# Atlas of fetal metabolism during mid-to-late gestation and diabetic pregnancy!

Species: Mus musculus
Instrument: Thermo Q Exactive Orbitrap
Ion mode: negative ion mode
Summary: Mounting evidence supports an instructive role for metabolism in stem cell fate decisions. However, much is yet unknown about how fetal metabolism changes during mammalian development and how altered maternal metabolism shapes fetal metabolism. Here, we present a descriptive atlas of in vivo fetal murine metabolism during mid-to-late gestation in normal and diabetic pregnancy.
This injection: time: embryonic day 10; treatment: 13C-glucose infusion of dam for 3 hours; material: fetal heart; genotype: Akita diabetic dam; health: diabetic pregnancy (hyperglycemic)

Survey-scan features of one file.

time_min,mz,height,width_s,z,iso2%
4.39,90.0235,7.3e4,22,-,-
4.39,328.0452,7.1e4,38,-,-
4.39,238.0435,7.0e4,35,-,-
4.39,571.1587,5.4e4,35,-,-
4.39,115.0196,4.5e4,38,-,-
4.39,174.0399,3.9e4,53,-,-
4.39,179.0552,3.3e4,35,-,-
4.39,359.1248,3.2e4,44,-,-
4.39,175.0240,2.9e4,31,-,-
4.39,366.9631,2.7e4,19,-,-
4.39,169.0245,2.7e4,31,-,-
4.39,242.1759,2.1e4,28,-,-
4.39,244.1188,2.0e4,76,-,-
4.45,135.0302,2.5e5,34,-,-
4.45,288.9859,2.1e5,31,-,-
4.45,92.0099,2.1e5,31,-,-
4.45,226.0829,1.5e5,32,1,-
4.45,92.0573,1.5e5,16,-,-
4.45,162.0220,1.4e5,31,-,-
4.45,92.0449,7.4e4,19,-,-
4.45,92.0377,6.4e4,34,-,-
4.45,363.0813,5.9e4,38,-,-
4.45,154.9463,4.6e4,38,-,-
4.45,180.0328,4.5e4,35,-,-
4.45,149.0548,4.5e4,19,-,-
4.45,178.0536,4.1e4,25,-,-
4.45,125.0457,3.8e4,25,-,-
4.45,219.0770,3.6e4,25,-,-
4.45,103.0521,3.5e4,53,-,-
4.45,180.0408,3.3e4,70,-,-
4.45,227.0922,3.1e4,197,-,-
4.45,122.0713,3.0e4,32,-,-
4.45,249.1495,2.1e4,140,-,-
4.45,257.9246,2.0e4,19,-,-
4.50,193.0710,1.8e5,28,-,-
4.50,182.9557,1.2e5,118,-,-
4.50,144.9744,6.8e4,82,-,-
4.50,126.0298,5.8e4,34,-,-
4.50,174.0763,5.0e4,31,-,-
4.50,213.1127,4.9e4,47,-,-
4.50,158.0449,4.2e4,41,-,-
4.50,99.0057,3.3e4,66,-,-
4.50,192.9974,3.3e4,28,-,-
4.50,563.1866,3.1e4,16,-,-
4.50,78.9942,2.9e4,22,-,-
4.50,166.9565,2.9e4,16,-,-
4.50,173.9566,2.8e4,28,-,-
4.50,286.0908,2.6e4,19,-,-
4.50,130.0658,2.5e4,35,-,-
4.50,169.0862,2.3e4,82,-,-
4.55,116.0341,2.9e5,35,-,-
4.55,172.9571,2.4e5,120,-,-
4.55,207.0769,1.9e5,22,1,-
4.55,92.0435,1.6e5,31,-,-
4.55,268.9461,1.2e5,16,-,-
4.55,270.1019,1.0e5,25,-,-
4.55,243.1235,8.5e4,34,-,-
4.55,348.0910,8.3e4,22,-,-
4.55,137.0265,6.6e4,249,-,-
4.55,339.0502,6.3e4,13,-,-
4.55,166.0609,4.7e4,32,-,-
4.55,159.0289,4.4e4,54,-,-
4.55,139.0060,4.4e4,95,-,-
4.55,226.1081,4.4e4,111,-,-
4.55,166.0244,3.9e4,41,-,-
4.55,235.0391,3.1e4,16,-,-
4.55,144.0445,3.0e4,16,-,-
4.55,239.0922,2.7e4,54,-,-
4.55,134.9722,2.6e4,13,-,-
4.55,364.0846,2.5e4,16,-,-
4.55,235.1210,2.3e4,57,-,-
4.55,269.2122,1.9e4,48,-,-
4.55,386.1818,1.6e4,13,-,-
4.61,103.0137,2.4e5,28,-,-
4.61,115.0025,1.2e5,34,-,-
4.61,182.8990,6.2e4,16,-,-
4.61,293.1759,6.0e4,248,-,-
4.61,197.0200,6.0e4,99,-,-
4.61,130.0689,6.0e4,35,-,-
4.61,130.0467,4.7e4,35,-,-
4.61,118.0498,4.4e4,41,-,-
4.61,257.0890,4.4e4,32,-,-
4.61,130.0902,4.2e4,28,-,-
4.61,231.1234,4.0e4,47,-,-
4.61,149.0444,3.9e4,82,-,-
4.61,218.0673,3.8e4,102,-,-
4.61,325.9673,3.6e4,16,-,-
4.61,184.0973,3.4e4,35,-,-
4.61,224.0924,3.0e4,51,-,-
4.61,130.1065,2.9e4,25,-,-
4.61,142.9950,2.5e4,38,-,-
4.61,197.9571,2.4e4,45,-,-
4.61,365.0878,2.4e4,25,-,-
4.61,215.1032,1.7e4,19,-,-
4.66,160.0969,1.4e5,38,-,-
4.66,158.1176,1.3e5,35,-,-
4.66,224.0219,1.2e5,16,-,-
4.66,264.1089,1.2e5,35,-,-
4.66,184.9671,7.1e4,25,-,-
4.66,130.0913,5.1e4,32,-,-
